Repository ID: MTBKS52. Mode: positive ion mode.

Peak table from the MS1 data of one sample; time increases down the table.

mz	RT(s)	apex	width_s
393.291	1062	1.8e1	4
614.549	1062	5.8e1	4
510.487	1062	5.4e1	4
641.552	1062	5.3e1	4
561.490	1062	4.9e1	9
713.642	1062	3.1e1	4
518.455	1062	3.0e1	5
739.655	1062	2.7e1	4
787.813	1062	2.7e1	6
523.478	1063	4.1e1	8
525.506	1063	3.9e1	7
521.469	1063	3.4e1	7
663.631	1063	6.4e1	7
575.499	1063	6.4e1	7
546.479	1063	5.9e1	11
684.620	1063	5.5e1	4
698.632	1063	5.3e1	6
482.458	1063	3.7e1	11
570.589	1063	3.4e1	5
570.475	1063	3.3e1	6
527.525	1063	2.8e1	4
763.502	1063	2.6e1	4
742.469	1063	2.2e1	4
490.417	1063	2.2e1	4
464.406	1063	1.9e1	4
549.492	1064	5.8e1	9
520.465	1064	5.2e1	8
685.412	1064	4.4e1	4
506.446	1064	3.4e1	8
571.444	1064	2.9e1	4
554.398	1064	1.7e1	4
143.064	1064	1.5e1	5
560.494	1064	6.3e1	5
615.537	1064	6.1e1	4
699.612	1064	5.4e1	11
561.482	1064	4.9e1	2
655.573	1064	4.3e1	5
669.582	1064	4.1e1	4
492.428	1064	2.5e1	7
1023.730	1064	1.2e1	4
629.544	1065	5.5e1	6
718.695	1065	4.7e1	8
556.547	1065	4.1e1	3
537.898	1065	2.7e1	3
1210.710	1065	2.4e1	2
725.632	1065	2.3e1	4
675.630	1066	6.2e1	12
551.505	1066	6.0e1	4
496.464	1066	4.2e1	3
533.455	1066	3.8e1	5
521.460	1066	3.4e1	3
526.508	1066	6.4e1	5
659.605	1066	6.2e1	6
522.488	1066	6.1e1	8
629.556	1066	5.4e1	6
657.570	1066	5.1e1	4
683.611	1066	4.6e1	4
570.576	1066	4.1e1	3
547.473	1066	4.0e1	4
519.451	1066	3.1e1	6
505.435	1066	3.0e1	5
129.982	1066	2.7e1	7
401.925	1066	2.4e1	2
655.564	1067	5.7e1	5
539.518	1067	5.7e1	5
508.463	1067	4.7e1	4
685.604	1067	4.5e1	3
721.555	1067	4.2e1	7
560.501	1067	5.9e1	12
563.513	1067	5.7e1	5
768.709	1067	2.9e1	2
495.443	1067	1.9e1	5
243.936	1067	1.7e1	3
504.439	1068	3.0e1	7
103.504	1069	3.8e1	3
262.847	1070	4.4e1	3
139.922	1070	3.7e1	3
203.965	1070	2.9e1	2
155.962	1070	2.9e1	4
476.709	1070	2.5e1	5
183.961	1070	5.8e1	4
375.781	1070	5.7e1	4
286.879	1070	4.7e1	5
224.980	1070	3.2e1	3
157.998	1070	3.2e1	4
159.958	1071	4.8e1	5
130.005	1071	1.9e1	5
139.463	1071	1.7e1	4
300.887	1071	6.5e1	6
154.960	1071	5.1e1	5
520.708	1071	2.4e1	5
354.817	1072	3.0e1	3
108.958	1072	2.1e1	7
411.748	1073	1.6e1	4
133.926	1073	5.5e1	4
293.844	1073	5.5e1	4
360.799	1073	2.7e1	5
125.965	1074	2.4e1	4
201.968	1074	6.1e1	5
160.950	1074	4.4e1	3
175.945	1074	3.8e1	2
129.952	1074	2.8e1	4
176.961	1074	1.9e1	6
162.941	1074	1.0e1	3
145.925	1075	4.3e1	9
117.931	1075	2.9e1	7
321.869	1075	1.9e1	3
130.002	1075	1.3e1	4
259.876	1075	4.6e1	13
287.880	1075	4.6e1	4
271.880	1075	2.4e1	3
109.015	1075	1.9e1	12
124.954	1075	1.7e1	4
152.992	1075	1.6e1	5
121.951	1075	8.5e0	4
156.964	1076	5.1e1	6
408.773	1076	5.1e1	4
110.516	1076	3.5e1	9
144.978	1076	3.8e1	7
148.465	1076	1.5e1	6
147.964	1077	6.4e1	3
455.750	1077	2.7e1	10
206.423	1077	1.9e1	5
117.958	1077	1.2e1	6
441.778	1077	1.1e1	3
210.919	1078	6.6e1	8
531.745	1078	2.0e1	9
195.916	1078	1.9e1	4
191.919	1078	1.8e1	8
412.746	1078	1.4e1	5
186.418	1078	1.2e1	4
236.941	1078	3.1e1	9
256.884	1078	2.2e1	4
147.963	1079	6.2e1	11
171.988	1079	5.8e1	14
185.954	1079	4.4e1	3
223.907	1079	3.3e1	4
137.983	1079	2.0e1	7
241.378	1079	1.4e1	4
249.879	1079	1.2e1	6
388.806	1079	1.1e1	4
338.834	1079	5.9e1	13
112.013	1079	2.6e1	8
351.869	1079	2.0e1	5
173.944	1079	1.8e1	5
127.451	1079	1.5e1	4
635.646	1079	1.3e1	3
310.846	1080	4.4e1	4
100.506	1080	1.9e1	4
134.471	1080	1.6e1	7
405.769	1080	1.6e1	5
102.012	1080	8.1e0	5
169.975	1080	4.7e1	5
163.987	1080	1.2e1	3
310.840	1081	6.1e1	11
165.443	1081	4.7e1	5
387.814	1081	2.8e1	5
133.969	1081	2.8e1	10
235.943	1081	1.6e1	3
248.386	1081	1.2e1	3
722.576	1081	1.1e1	4
445.720	1081	1.0e1	5
305.857	1081	4.9e1	8
275.887	1081	3.9e1	6
148.468	1081	1.3e1	7
472.743	1081	1.2e1	5
122.965	1081	1.2e1	4
672.603	1081	1.1e1	5
223.901	1082	2.6e1	8
103.954	1082	1.7e1	3
127.448	1082	1.6e1	7
652.625	1082	1.4e1	8
174.449	1082	1.0e1	7
146.970	1082	2.1e1	4
140.951	1082	1.9e1	3
134.465	1082	1.5e1	5
127.959	1082	1.0e1	6
415.736	1083	2.3e1	3
416.733	1083	1.2e1	4
246.857	1083	6.4e1	5
165.440	1083	4.7e1	8
151.944	1083	2.1e1	5
136.453	1083	1.5e1	3
293.839	1084	5.6e1	10
538.692	1084	1.0e1	5
271.875	1084	1.0e1	5
287.880	1084	4.8e1	9
410.762	1084	3.6e1	12
127.452	1084	1.5e1	5
125.959	1084	1.4e1	6
158.004	1084	9.1e0	3
210.923	1085	2.8e1	3
500.730	1085	2.1e1	5
125.468	1085	1.8e1	3
285.884	1085	1.6e1	4
262.854	1085	1.5e1	6
439.758	1085	1.0e1	4
165.977	1085	1.0e1	5
414.729	1086	5.1e1	3
117.929	1086	2.2e1	5
138.993	1086	1.5e1	5
480.701	1086	1.6e1	3
111.513	1086	1.0e1	2
361.786	1086	8.7e0	3
185.959	1087	2.2e1	3
144.930	1087	2.1e1	4
117.955	1087	1.4e1	5
115.963	1087	4.2e1	12
144.977	1087	1.9e1	3
203.393	1088	1.2e1	3
683.554	1088	1.1e1	4
335.856	1088	1.0e1	3
152.990	1088	9.1e0	5
605.652	1088	1.0e1	4
332.864	1088	9.1e0	4
287.883	1089	5.8e1	9
414.733	1089	4.4e1	4
153.934	1089	1.7e1	3
285.899	1089	9.1e0	6
263.856	1090	3.7e1	6
411.762	1090	8.1e0	5
149.951	1091	2.6e1	5
142.957	1091	6.6e1	17
143.955	1091	4.5e1	33
140.953	1091	2.1e1	4
157.994	1091	1.1e1	5
312.840	1091	9.1e0	4
161.968	1091	8.1e0	2
455.756	1091	8.1e0	3
241.882	1092	1.8e1	9
303.875	1092	2.4e1	5
385.809	1092	2.4e1	6
165.444	1092	2.2e1	7
311.842	1092	1.0e1	6
131.925	1093	1.2e1	9
151.943	1093	1.0e1	4
110.519	1093	9.1e0	4
293.843	1093	3.9e1	6
125.463	1093	9.1e0	4
139.958	1095	4.5e1	4
144.929	1095	1.9e1	6
149.946	1095	1.6e1	6
295.839	1095	1.1e1	4
115.967	1096	3.0e1	3
117.931	1097	3.4e1	13
112.954	1097	2.5e1	13
129.951	1097	1.0e1	5
235.871	1098	8.2e0	4
210.917	1099	1.5e1	6
135.937	1099	1.2e1	4
140.953	1099	1.1e1	3
275.887	1100	2.2e1	3
155.970	1100	1.0e1	5
234.944	1101	2.8e1	3
111.968	1101	2.9e1	4
114.966	1102	3.1e1	3
310.838	1102	2.3e1	4
140.986	1102	1.1e1	5
186.951	1102	5.7e1	12
125.964	1102	1.6e1	6
236.937	1103	1.3e1	5
275.878	1103	1.7e1	6
408.773	1104	1.9e1	6
156.964	1104	1.3e1	5
159.964	1105	3.7e1	12
114.962	1105	2.8e1	3
149.945	1105	1.3e1	4
111.966	1106	3.0e1	7
131.968	1106	1.0e1	2
154.958	1106	1.7e1	4
310.835	1107	1.8e1	5
156.959	1107	1.2e1	3
258.876	1108	6.4e1	7
131.930	1108	1.2e1	4
157.997	1108	1.0e1	6
131.971	1109	8.3e0	4
118.939	1111	3.9e1	11
234.941	1111	1.3e1	4
182.974	1112	3.0e1	7
100.505	1112	9.1e0	11
154.996	1112	8.2e0	4
339.836	1113	1.1e1	3
276.877	1113	9.1e0	4
145.931	1113	4.4e1	3
246.861	1114	3.1e1	7
115.961	1114	1.4e1	4
256.878	1114	8.6e0	3
142.956	1114	3.6e1	9
408.768	1114	1.4e1	3
111.021	1114	8.1e0	6
145.926	1117	4.5e1	10
143.954	1117	3.6e1	24
263.855	1118	2.2e1	7
258.880	1118	3.6e1	5
184.987	1119	9.1e0	5
130.964	1121	4.9e1	19
276.892	1121	9.1e0	6
111.970	1121	8.5e0	5
135.940	1121	3.0e1	10
114.966	1121	1.9e1	5
182.976	1122	2.0e1	2
163.932	1122	1.5e1	3
235.857	1123	1.0e1	6
186.953	1124	4.1e1	7
100.933	1124	1.7e1	6
117.935	1126	2.8e1	4
258.882	1128	3.2e1	9
142.959	1128	2.5e1	18
186.947	1129	3.0e1	6
159.960	1129	2.3e1	10
117.931	1130	4.0e1	17
338.832	1130	1.0e1	6
140.954	1130	9.4e0	3
246.860	1132	1.5e1	4
145.929	1133	4.2e1	9
193.915	1133	1.9e1	6
114.959	1133	1.9e1	5
163.934	1134	1.2e1	2
112.953	1135	8.5e0	4
128.950	1136	4.2e1	7
107.948	1136	2.1e1	4
258.878	1136	3.4e1	5
262.857	1136	1.2e1	6
114.967	1137	1.2e1	3
117.929	1138	3.3e1	9
100.931	1139	1.5e1	10
246.849	1139	1.1e1	7
193.913	1139	1.4e1	4
128.945	1141	4.8e1	9
130.959	1141	4.1e1	2
143.959	1141	2.2e1	5
159.963	1141	1.9e1	10
408.773	1141	8.1e0	5
142.957	1144	2.5e1	9
130.965	1144	3.1e1	8
186.950	1145	3.5e1	13
262.862	1145	8.1e0	4
145.925	1145	4.3e1	12
135.942	1146	3.0e1	21
107.947	1149	2.0e1	16
128.950	1150	5.5e1	4
149.949	1150	9.1e0	4
146.932	1150	1.8e1	5
263.856	1151	1.4e1	5
143.954	1152	3.1e1	9
145.925	1153	3.4e1	7
163.933	1153	1.6e1	4
135.941	1154	2.7e1	10
139.957	1154	1.4e1	3
186.950	1160	3.1e1	6
145.929	1160	5.3e1	4
146.933	1161	1.7e1	8
149.948	1161	1.1e1	4
112.959	1162	1.1e1	3
182.965	1162	1.0e1	5
145.925	1163	3.8e1	5
163.937	1163	1.6e1	8
112.954	1164	1.0e1	7
118.939	1165	3.3e1	4
159.959	1165	1.2e1	6
